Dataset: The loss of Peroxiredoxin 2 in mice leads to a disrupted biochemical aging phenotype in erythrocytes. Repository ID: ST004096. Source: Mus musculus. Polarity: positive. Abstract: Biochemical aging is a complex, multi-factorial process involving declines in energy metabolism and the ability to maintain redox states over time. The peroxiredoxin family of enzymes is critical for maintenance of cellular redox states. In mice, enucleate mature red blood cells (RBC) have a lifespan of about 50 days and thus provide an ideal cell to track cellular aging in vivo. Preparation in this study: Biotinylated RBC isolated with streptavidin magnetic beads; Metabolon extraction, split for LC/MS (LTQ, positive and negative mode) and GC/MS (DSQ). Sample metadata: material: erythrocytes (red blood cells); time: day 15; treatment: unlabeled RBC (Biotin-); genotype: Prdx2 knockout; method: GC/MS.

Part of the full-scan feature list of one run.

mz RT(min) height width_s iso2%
353.4 14.72 5.8e6 1 7
328.4 14.72 4.9e6 1 -
135.1 14.72 3.3e6 2 -
247.3 14.72 3.1e6 2 8
458.4 14.72 2.4e6 1 9
146.2 14.72 2.4e6 2 -
163.2 14.72 2.2e6 2 -
203.2 14.72 2.0e6 1 -
327.3 14.72 2.0e6 1 -
132.2 14.72 2.0e6 2 -
173.2 14.72 1.8e6 1 -
94.2 14.72 1.8e6 2 -
275.3 14.72 1.8e6 2 5
122.2 14.72 1.6e6 2 -
111.1 14.72 1.6e6 2 -
148.2 14.72 1.5e6 2 -
443.4 14.72 1.4e6 1 13
219.3 14.72 1.4e6 2 -
92.2 14.72 1.3e6 2 -
246.3 14.72 1.1e6 2 -
201.2 14.72 1.1e6 1 -
137.2 14.72 1.1e6 2 -
191.2 14.72 1.0e6 2 -
259.3 14.72 1.0e6 2 -
205.3 14.72 9.8e5 2 -
214.3 14.72 9.7e5 1 -
301.3 14.72 9.4e5 1 19
193.2 14.72 9.4e5 2 -
142.2 14.72 9.3e5 1 -
70.1 14.72 9.1e5 2 -
177.2 14.72 9.0e5 2 -
110.1 14.72 8.7e5 2 -
245.3 14.72 8.7e5 1 -
136.2 14.72 8.1e5 2 -
72.1 14.72 7.9e5 2 -
172.2 14.72 7.0e5 1 -
273.4 14.72 7.0e5 1 -
104.2 14.72 6.9e5 2 -
216.2 14.72 6.6e5 1 -
218.2 14.72 6.0e5 2 -
340.4 14.72 5.7e5 2 -
204.3 14.72 5.5e5 2 -
212.3 14.72 5.2e5 1 -
241.3 14.72 5.1e5 1 -
366.5 14.72 4.6e5 2 -
54.3 14.72 4.5e5 1 -
188.3 14.72 4.5e5 2 -
457.4 14.72 4.4e5 1 -
325.1 14.72 4.3e5 2 -
231.2 14.72 4.3e5 1 -
176.2 14.72 4.2e5 2 -
170.2 14.72 4.1e5 1 -
339.3 14.72 4.0e5 1 -
182.2 14.72 4.0e5 1 -
178.2 14.72 3.8e5 2 -
202.3 14.72 3.7e5 2 -
192.3 14.72 3.6e5 2 -
299.3 14.72 3.5e5 1 -
311.3 14.72 3.3e5 1 -
211.2 14.72 3.3e5 1 -
180.2 14.72 3.3e5 2 -
232.3 14.72 3.2e5 2 -
254.1 14.72 3.1e5 1 -
168.2 14.72 3.1e5 2 -
365.8 14.72 3.1e5 1 -
314.3 14.72 3.1e5 1 -
129.0 14.73 3.1e7 1 18
73.0 14.73 1.8e7 1 -
75.0 14.73 1.1e7 1 -
95.1 14.73 9.0e6 1 24
121.1 14.73 7.7e6 1 -
57.1 14.73 7.7e6 1 6
81.1 14.73 7.6e6 1 -
119.1 14.73 7.5e6 1 -
55.1 14.73 7.0e6 1 -
145.1 14.73 6.7e6 1 -
107.1 14.73 6.3e6 1 -
69.1 14.73 5.6e6 1 -
71.1 14.73 5.2e6 2 -
105.1 14.73 5.1e6 1 -
93.1 14.73 4.8e6 1 -
133.1 14.73 4.8e6 1 -
120.1 14.73 4.6e6 1 -
159.2 14.73 4.5e6 1 -
147.1 14.73 4.5e6 1 -
109.1 14.73 4.4e6 1 -
91.1 14.73 4.2e6 2 -
79.1 14.73 4.2e6 1 -
143.1 14.73 3.9e6 1 -
161.2 14.73 3.6e6 1 -
67.1 14.73 3.6e6 1 -
255.3 14.73 3.3e6 1 9
160.2 14.73 3.1e6 1 -
213.2 14.73 3.0e6 1 -
83.1 14.73 2.9e6 2 26
123.1 14.73 2.5e6 2 -
117.1 14.73 2.3e6 1 -
149.2 14.73 2.2e6 2 -
217.2 14.73 2.1e6 1 -
144.2 14.73 2.0e6 1 -
